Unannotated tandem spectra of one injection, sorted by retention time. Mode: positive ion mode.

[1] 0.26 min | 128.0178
82.012	5
83.012	1
86.992	5
96.986	3
100.024	2
105.001	6
110.008	55
111.009	4
118.033	2
118.049	1
128.018	100

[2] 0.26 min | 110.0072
82.011	44
82.108	4
83.010	8
85.010	3
86.991	49
87.987	2
91.029	4
96.986	16
98.035	4
99.036	3
100.023	64
100.111	3
101.027	6
102.032	3
105.001	21
107.055	2
110.006	100

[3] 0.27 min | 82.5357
79.536	13
80.032	41
80.533	4
82.535	100

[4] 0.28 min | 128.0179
82.011	4
85.031	1
85.048	1
86.991	7
88.988	2
96.987	2
100.020	2
105.003	5
109.983	1
110.007	56
111.007	4
112.006	3
118.049	2
128.017	100

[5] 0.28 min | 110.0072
82.012	61
83.012	2
86.991	47
87.991	6
96.987	11
97.989	2
98.044	2
100.023	44
101.021	1
105.001	21
106.005	1
108.016	4
110.007	100

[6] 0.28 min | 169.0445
86.990	75
103.054	18
105.002	24
110.006	84
117.037	19
121.063	53
127.015	15
128.018	79
129.018	27
129.039	32
139.071	51
145.009	16
145.034	26
146.029	27
147.050	100
148.065	19
150.037	15
150.058	21
151.035	35
152.039	18
152.089	20
157.076	23
159.064	19
161.045	14
161.054	21
163.045	22
165.060	71
166.089	19

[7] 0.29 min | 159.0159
75.054	5
76.927	7
99.979	96
112.007	22
117.990	52
118.990	12
119.987	12
122.066	6
127.084	8
128.016	13
130.017	32
132.994	6
135.999	28
137.002	17
137.020	6
137.997	8
138.101	8
141.005	24
142.003	10
143.001	5
148.025	10
148.060	5
149.007	8
149.062	5
150.012	5
154.003	10
155.024	5
159.014	100

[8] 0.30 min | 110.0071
81.005	2
82.012	53
83.012	2
86.992	32
87.994	6
88.989	2
96.987	16
97.988	5
99.044	2
100.023	57
101.024	5
105.001	22
106.002	3
107.003	2
107.029	4
107.052	2
108.038	2
110.007	100

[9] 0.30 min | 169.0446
83.036	11
86.992	40
103.052	11
105.000	18
110.007	42
111.008	17
121.064	35
127.023	21
128.018	100
129.021	20
130.998	14
135.049	19
137.029	9
139.069	46
145.032	15
146.029	17
147.048	31
149.008	36
150.002	12
151.036	20
154.016	18
155.018	11
159.061	25
161.018	16
163.041	19
165.033	17
165.057	28
169.044	28

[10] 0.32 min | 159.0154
86.058	9
99.979	100
101.979	11
106.007	10
112.005	27
113.007	30
114.993	12
117.020	10
117.987	54
118.991	14
119.987	15
129.991	9
130.013	72
131.002	15
132.996	16
136.001	50
140.003	12
141.003	43
142.031	10
143.005	25
148.028	21
149.008	12
149.065	12
150.005	18
151.001	20
153.978	10
155.030	11
159.016	57

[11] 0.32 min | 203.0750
81.019	3
82.012	7
99.027	3
100.022	4
103.051	2
117.038	9
127.021	3
128.018	8
135.047	3
145.035	3
146.028	2
156.003	3
156.020	3
157.069	3
161.973	8
173.062	3
174.060	2
175.083	12
179.980	18
181.977	4
188.928	3
191.032	2
193.091	8
197.990	22
198.991	9
200.029	7
200.980	3
203.075	100

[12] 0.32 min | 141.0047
82.012	13
96.986	4
99.978	100
100.023	8
100.978	8
103.053	12
110.007	50
114.085	4
117.989	66
118.035	6
118.991	12
119.017	6
119.982	6
121.064	4
122.052	26
122.989	9
123.039	13
128.016	61
129.038	5
131.013	5
131.056	79
131.992	4
133.034	4
135.998	64
137.004	7
137.999	15
138.060	5
141.007	18

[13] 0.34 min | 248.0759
121.061	4
145.045	7
158.070	5
161.043	9
179.053	6
181.055	5
189.038	42
190.043	4
193.037	4
203.037	5
203.076	12
207.048	54
208.051	23
209.047	5
211.042	7
213.044	5
220.943	5
221.006	4
222.262	5
223.936	5
224.934	5
225.059	100
226.062	17
227.062	9
234.991	4
242.948	12
243.081	4
243.959	4

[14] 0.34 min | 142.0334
82.012	7
86.992	4
99.978	18
100.980	5
101.004	4
101.976	7
102.006	4
103.053	24
105.004	4
110.007	52
113.963	5
117.988	24
118.027	4
118.991	8
119.019	5
119.985	8
120.047	7
121.062	10
122.051	27
123.038	6
125.042	5
128.017	100
129.018	18
130.015	4
131.058	40
136.001	17
137.997	11
139.089	4

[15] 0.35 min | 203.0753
97.013	6
99.019	4
110.009	7
111.081	3
115.024	6
116.025	4
117.046	4
123.038	3
135.047	3
145.030	6
150.006	3
156.018	8
157.068	4
161.042	6
161.967	6
163.039	5
165.964	3
175.078	5
176.086	7
179.982	11
182.024	4
189.020	4
191.078	5
193.090	7
193.977	4
196.993	5
197.991	13
203.075	100

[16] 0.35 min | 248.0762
105.000	4
121.067	4
128.019	5
145.047	5
161.047	3
179.051	6
181.055	3
188.155	3
188.909	4
189.038	19
190.039	4
193.044	4
197.065	5
203.070	5
207.049	43
208.050	10
211.048	7
212.054	3
212.931	3
223.933	7
224.999	3
225.059	100
226.061	21
227.056	8
231.972	3
237.036	3
239.944	4
241.951	5

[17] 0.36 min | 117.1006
88.987	3
99.980	10
100.074	5
106.001	5
106.996	3
114.034	5
117.100	100

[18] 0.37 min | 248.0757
121.066	7
153.062	2
161.095	2
179.053	6
181.032	3
189.033	15
190.046	4
192.944	3
193.029	3
197.009	2
203.082	4
206.077	2
207.048	37
208.052	11
209.042	6
210.950	3
211.038	4
212.045	3
213.988	3
224.940	3
225.009	2
225.059	100
226.061	23
227.058	7
232.974	3
237.070	3
237.214	3
242.965	3

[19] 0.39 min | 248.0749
145.047	6
161.042	11
164.012	3
175.025	3
179.053	7
179.983	5
181.035	4
189.039	15
190.038	3
190.138	3
191.020	3
193.036	8
202.996	5
203.076	8
207.050	36
208.053	11
209.049	7
211.044	5
211.075	3
212.039	3
215.029	3
224.973	3
225.060	100
225.940	3
226.063	17
227.057	11
235.029	3
237.008	4

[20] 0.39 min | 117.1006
84.958	4
88.074	7
106.047	5
108.004	4
110.051	9
114.042	16
117.100	100

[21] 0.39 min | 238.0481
114.086	10
117.065	11
117.989	11
121.067	24
125.021	14
128.072	10
133.065	12
135.033	10
146.996	14
152.972	15
162.981	10
163.066	10
175.950	15
179.014	18
180.013	15
189.013	10
192.938	11
197.021	34
198.027	12
211.046	32
215.030	100
216.033	26
217.025	23
225.066	24
226.002	9
233.042	54
234.049	9
234.920	9

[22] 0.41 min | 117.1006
75.021	2
79.000	3
85.027	4
100.075	9
105.000	4
107.039	10
114.043	10
115.005	2
117.100	100

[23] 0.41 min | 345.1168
147.045	7
161.043	7
173.049	8
175.023	6
179.050	6
181.966	6
189.038	36
190.987	7
197.017	10
199.020	6
203.029	7
207.049	18
207.969	6
208.042	5
209.067	16
211.049	11
225.058	100
226.065	40
227.033	12
227.058	14
281.056	8
301.010	9
302.059	6
303.117	8
308.941	8
324.217	7
333.055	6
345.115	14

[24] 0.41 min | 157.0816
82.013	4
87.946	2
99.980	3
101.059	3
105.001	6
110.008	21
111.010	7
112.004	5
114.987	2
118.030	2
122.058	2
127.847	2
128.018	37
128.082	3
128.959	2
129.018	7
130.014	5
133.035	3
133.966	4
136.052	2
141.126	2
143.064	3
146.028	11
147.030	3
147.050	2
148.026	5
150.998	2
157.083	100

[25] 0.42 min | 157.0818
84.042	2
86.994	3
96.988	2
102.085	3
106.042	2
110.007	25
111.008	7
112.007	4
115.030	3
117.988	2
121.063	3
128.018	35
129.018	13
130.014	5
132.997	2
136.031	2
136.051	2
138.046	2
139.085	2
142.956	2
145.057	2
146.028	13
146.060	3
147.025	4
148.025	3
148.074	2
151.045	4
157.082	100

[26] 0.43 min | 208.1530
103.053	4
108.999	4
121.062	8
128.000	5
144.033	4
146.049	5
146.112	5
146.143	4
156.044	4
161.043	9
162.026	3
163.040	4
175.021	4
179.016	5
179.055	20
180.058	6
181.052	4
189.038	33
190.041	11
190.940	4
191.038	6
193.029	5
193.076	5
195.043	5
197.077	4
198.940	5
199.078	5
208.153	100

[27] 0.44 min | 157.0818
86.990	3
106.994	1
107.024	2
110.008	15
111.007	4
111.077	1
112.003	2
112.072	2
113.007	1
114.986	2
115.040	2
117.036	1
128.018	30
129.020	4
130.013	8
131.056	2
133.067	2
134.016	2
134.064	2
137.065	2
140.999	2
146.026	11
146.060	2
147.026	4
148.031	2
150.051	2
151.043	2
157.082	100

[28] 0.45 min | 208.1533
88.077	5
103.051	9
114.091	7
121.059	5
132.101	12
137.063	6
145.049	9
146.110	6
147.098	7
148.076	7
156.065	6
161.041	15
167.037	8
169.082	5
179.050	6
181.051	7
181.996	5
183.049	6
183.975	5
184.084	11
189.036	30
190.034	7
191.037	8
193.034	8
194.036	6
197.069	6
198.092	8
208.152	100

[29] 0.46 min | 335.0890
121.060	12
147.081	17
172.980	12
179.049	15
180.013	18
191.007	20
193.035	16
195.027	19
195.046	30
197.017	53
197.066	29
198.018	16
198.036	18
199.013	17
203.027	21
211.040	18
213.054	45
215.030	100
216.029	41
217.029	15
233.043	31
234.044	14
235.037	24
281.103	54
317.118	19
318.119	26
319.116	19
335.090	95

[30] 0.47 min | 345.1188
77.038	9
121.062	19
147.033	7
161.040	11
181.065	12
189.038	22
191.051	9
193.031	20
197.063	9
207.050	66
208.047	16
209.023	13
211.012	9
211.043	13
217.031	11
219.928	8
225.058	100
226.061	64
227.035	29
227.060	28
227.182	10
228.041	8
236.021	9
249.130	8
289.068	8
304.124	8
307.136	16
345.120	13

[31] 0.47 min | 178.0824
86.987	9
100.976	7
103.047	8
111.006	7
119.985	7
121.058	10
121.991	7
122.021	6
134.067	6
136.935	7
139.118	9
150.064	8
157.053	6
157.069	10
159.011	6
161.011	9
161.043	6
163.043	17
165.076	10
167.060	18
172.046	8
175.046	7
178.084	100

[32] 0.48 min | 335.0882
121.062	18
161.040	12
162.045	22
179.013	28
179.058	28
195.041	44
197.019	87
198.024	25
199.018	20
211.044	44
213.056	82
214.057	15
215.029	100
216.032	26
217.030	66
227.076	14
233.042	36
235.037	13
237.073	14
281.094	36
282.109	12
285.124	15
299.106	41
304.942	12
305.045	12
305.098	14
317.133	18
335.089	87

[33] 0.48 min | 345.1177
121.064	7
145.047	6
161.047	7
162.045	7
173.047	13
189.035	14
191.056	9
204.071	6
207.048	41
208.041	7
209.021	18
209.053	10
211.031	5
225.060	100
226.061	21
227.040	21
227.171	13
229.034	6
267.079	5
277.100	8
285.126	9
302.031	9
303.128	8
307.140	9
308.141	6
325.992	6
343.116	7
345.113	9

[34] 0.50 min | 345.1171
145.047	11
161.042	17
173.048	6
179.054	8
181.049	5
189.038	35
190.042	11
191.035	9
191.057	10
193.026	5
205.076	11
207.050	18
207.072	6
208.050	10
209.047	9
209.066	10
209.088	6
218.050	10
225.059	100
226.062	34
227.039	19
227.060	13
247.077	7
259.974	6
271.008	7
307.139	18
343.117	8
345.120	11

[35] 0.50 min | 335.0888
121.064	11
157.087	10
175.022	10
179.013	19
179.056	15
180.013	21
189.060	10
193.033	15
194.048	11
195.046	23
197.022	36
198.016	16
199.018	11
203.076	12
211.042	20
213.051	19
214.051	17
215.033	100
216.032	10
217.029	20
233.041	24
235.032	15
253.117	10
281.097	13
299.116	13
314.983	13
317.120	14
335.092	58

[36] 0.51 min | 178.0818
84.956	4
95.009	5
100.085	4
110.950	5
118.059	5
121.061	12
129.147	3
131.993	2
133.005	4
133.032	4
133.073	5
136.017	7
136.072	3
138.063	5
147.012	4
154.983	3
155.972	4
158.048	8
158.992	4
161.042	8
167.061	6
178.083	100

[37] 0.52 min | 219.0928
103.050	81
121.062	100
122.068	16
141.053	27
143.023	21
147.058	17
150.046	15
150.065	20
151.063	22
159.063	52
160.088	20
161.044	33
165.037	17
168.067	15
175.084	21
177.074	25
179.019	17
179.057	38
184.057	16
186.051	17
191.050	15
193.036	17
197.066	62
203.033	25
210.088	34
211.040	34
212.027	19
217.114	16

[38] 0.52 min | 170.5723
93.069	11
97.982	9
103.055	46
104.055	10
121.058	22
121.987	11
122.067	20
127.072	9
132.053	34
135.083	11
141.049	16
141.966	7
146.028	7
150.061	68
151.050	8
153.087	7
153.136	7
159.065	100
160.992	11
162.047	30
163.051	12
164.054	11
165.037	7
168.071	66
169.040	7
169.071	8

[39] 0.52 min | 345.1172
121.062	20
157.082	12
161.043	12
167.051	11
179.053	29
189.041	62
191.053	19
205.075	11
207.017	9
207.051	88
208.050	16
209.022	22
209.048	20
211.040	11
225.059	100
226.063	43
227.033	35
227.056	23
228.035	9
228.059	11
245.049	9
278.159	11
281.108	8
284.092	9
303.138	11
307.113	8
307.142	21
345.112	26

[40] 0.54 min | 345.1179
103.054	7
121.062	6
145.048	7
161.040	6
164.989	5
168.061	5
179.055	13
189.040	13
190.032	5
191.051	22
207.049	42
208.049	12
209.016	5
209.066	10
211.030	6
217.050	5
225.059	100
226.060	26
227.053	13
227.163	5
228.037	8
245.046	5
253.060	5
282.116	5
303.130	8
307.142	9
340.985	5
345.121	19

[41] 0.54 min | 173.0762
84.958	6
99.038	10
103.050	8
104.009	5
105.001	6
121.065	11
125.057	8
128.024	7
129.015	6
137.101	5
145.040	7
146.029	11
146.964	8
148.033	5
149.943	8
150.060	13
151.069	16
152.051	10
153.057	12
154.980	5
155.052	9
156.011	7
157.102	8
160.071	9
162.006	7
164.978	7
171.060	9
173.076	100

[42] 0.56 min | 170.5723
84.957	5
92.059	6
98.014	6
103.052	14
111.042	8
121.064	70
123.068	5
130.002	4
134.103	4
136.042	4
139.075	9
141.052	16
142.062	6
147.030	4
149.077	8
150.060	31
151.063	8
158.049	5
159.035	7
159.064	100
160.066	7
161.045	34
163.041	6
165.045	4
168.062	26

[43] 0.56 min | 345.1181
121.072	6
141.054	5
143.028	5
145.046	7
161.043	11
179.059	5
186.031	7
189.039	7
189.056	6
191.062	13
197.071	6
207.048	21
208.057	8
209.030	7
211.044	14
216.055	4
225.058	100
226.058	29
227.034	7
227.060	25
267.143	4
274.155	5
307.143	13
308.148	5
327.139	5
327.198	5
343.110	11
345.120	10

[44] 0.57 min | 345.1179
121.061	13
122.067	8
132.049	4
145.045	7
157.082	6
170.051	4
171.030	6
179.053	8
189.038	24
191.058	7
193.040	7
197.065	5
203.030	7
204.095	7
205.048	8
207.049	29
209.065	12
210.981	5
211.041	5
225.058	100
226.062	15
227.031	19
227.059	10
255.111	4
297.133	4
307.143	16
343.114	8
345.118	12

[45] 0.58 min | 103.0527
85.028	4
85.064	4
92.056	3
95.047	2
97.030	7
100.050	5
103.053	100

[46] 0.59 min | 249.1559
114.090	2
121.063	4
134.064	4
136.062	3
159.019	2
161.040	4
162.073	3
163.099	2
168.099	2
169.075	2
171.052	3
176.059	6
184.087	5
189.040	3
194.049	3
195.034	2
197.062	5
207.051	9
210.047	3
213.058	3
221.084	4
225.059	41
226.059	11
227.060	10
230.140	3
233.037	3
247.209	3
249.157	100

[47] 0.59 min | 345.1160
100.112	7
121.062	16
151.074	6
157.068	5
161.040	9
164.047	5
171.032	7
181.052	7
189.036	12
190.037	5
191.027	6
191.054	7
193.048	5
205.072	7
207.047	42
209.022	17
209.062	8
210.031	10
211.052	7
217.963	6
225.058	100
226.062	57
227.034	17
227.050	16
307.138	15
315.136	6
327.195	8
345.117	7

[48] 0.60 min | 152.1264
86.989	8
95.047	13
96.032	15
97.981	10
105.000	15
105.039	10
107.048	11
109.985	12
110.008	55
111.967	16
112.004	30
115.021	9
117.089	46
125.056	11
128.018	100
128.050	13
129.015	52
130.013	12
130.038	8
135.052	5
135.098	80
145.939	12
146.029	29
147.032	11
148.026	9
152.125	10

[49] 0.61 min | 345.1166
121.050	12
154.065	12
161.051	14
169.087	13
179.051	26
182.970	12
189.035	51
190.035	17
195.031	17
202.092	14
205.071	30
207.050	40
209.021	17
211.050	21
213.057	12
215.050	14
225.061	100
226.059	37
227.034	36
227.063	31
227.152	15
227.175	29
281.089	16
287.105	12
303.102	17
303.136	16
307.141	24
340.949	14

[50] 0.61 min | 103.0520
84.960	7
88.023	9
100.043	13
103.051	100

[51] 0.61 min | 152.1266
77.050	15
79.055	15
90.994	10
93.030	14
103.052	11
105.001	10
106.066	11
107.046	22
109.061	11
110.002	30
117.094	23
123.078	12
124.084	14
127.103	10
128.018	96
129.019	29
130.016	16
135.061	12
135.101	100
136.046	13
139.010	11
145.028	15
146.005	12
146.032	14
147.031	12
148.028	24
150.034	13
152.124	51

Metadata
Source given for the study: Sediment community
MS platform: maXis
This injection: method: maXis; extract: ethyl acetate; material: sediment extract
Project: Standards and Controls Relating to Belizean Sediment Metabolome Analysis
